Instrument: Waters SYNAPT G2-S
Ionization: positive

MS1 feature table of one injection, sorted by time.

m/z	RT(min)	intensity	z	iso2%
389.815	13.84	4.1e2	-	-
233.878	13.84	3.5e2	-	-
408.854	13.84	3.3e2	-	-
390.818	13.84	2.9e2	-	-
335.854	13.84	2.9e2	-	-
210.407	13.84	2.7e2	-	-
192.910	13.84	2.3e2	-	-
129.955	13.84	1.5e2	-	-
101.940	13.89	1.4e3	-	-
213.922	13.89	1.0e3	-	-
453.785	13.89	6.5e2	-	-
188.937	13.89	5.9e2	-	-
177.967	13.89	5.0e2	-	-
192.931	13.89	4.9e2	-	-
149.927	13.89	4.7e2	-	-
168.919	13.89	4.6e2	-	-
156.968	13.89	4.5e2	-	-
193.942	13.89	4.0e2	-	-
280.868	13.89	3.9e2	-	-
183.957	13.89	3.7e2	-	-
124.977	13.89	2.9e2	-	-
263.901	13.89	2.6e2	-	-
263.856	13.89	2.2e2	-	-
361.820	13.89	1.5e2	-	-
369.834	13.89	1.3e2	-	-
181.933	13.97	1.8e3	1	-
172.862	13.97	7.5e2	-	-
186.956	13.97	6.6e2	-	-
246.894	13.97	4.0e2	-	-
210.941	13.97	3.5e2	-	-
197.900	13.97	3.3e2	-	-
183.962	13.97	2.1e2	-	-
210.928	13.97	2.1e2	-	-
219.935	13.97	2.1e2	-	-
212.938	13.97	1.6e2	-	-
191.933	14.03	8.5e2	-	-
194.928	14.03	7.6e2	-	-
385.838	14.03	5.0e2	-	-
234.941	14.03	4.2e2	-	-
325.861	14.03	3.6e2	-	-
402.805	14.03	3.4e2	-	-
174.938	14.03	3.1e2	-	-
226.965	14.03	3.0e2	-	-
454.783	14.03	2.0e2	-	-
190.953	14.03	1.8e2	-	-
255.881	14.11	6.2e2	-	-
273.894	14.11	5.1e2	-	-
177.902	14.11	4.5e2	-	-
207.934	14.11	3.0e2	-	-
326.865	14.11	3.0e2	-	-
185.928	14.11	2.6e2	-	-
180.918	14.11	2.1e2	-	-
135.947	14.11	2.0e2	-	-
263.904	14.11	2.0e2	-	-
235.940	14.11	1.7e2	-	-
170.980	14.11	1.6e2	-	-
357.841	14.16	7.9e2	-	-
367.828	14.16	4.9e2	-	-
211.926	14.16	3.0e2	-	-
227.942	14.16	2.7e2	-	-
207.945	14.16	1.7e2	-	-
402.809	14.22	2.6e2	-	-
263.866	14.22	1.9e2	-	-
464.744	14.22	1.6e2	-	-
129.015	14.30	1.7e2	-	-
244.901	14.30	1.5e2	-	-
114.936	14.30	1.3e2	-	-
116.927	14.30	1.3e2	-	-
250.956	14.35	5.9e2	-	-
159.119	14.35	2.2e2	-	-
161.097	14.35	1.9e2	-	-
272.885	14.35	1.5e2	-	-
293.858	14.35	1.5e2	-	-
261.908	14.35	1.5e2	-	-
386.834	14.43	2.9e2	-	-
149.961	14.43	1.9e2	-	-
305.927	14.43	1.4e2	-	-
257.876	14.43	1.1e2	-	-
296.907	14.49	4.9e2	-	-
238.930	14.49	2.2e2	-	-
164.921	14.49	1.3e2	-	-
453.781	14.57	1.0e2	-	-
192.929	14.68	1.4e2	-	-
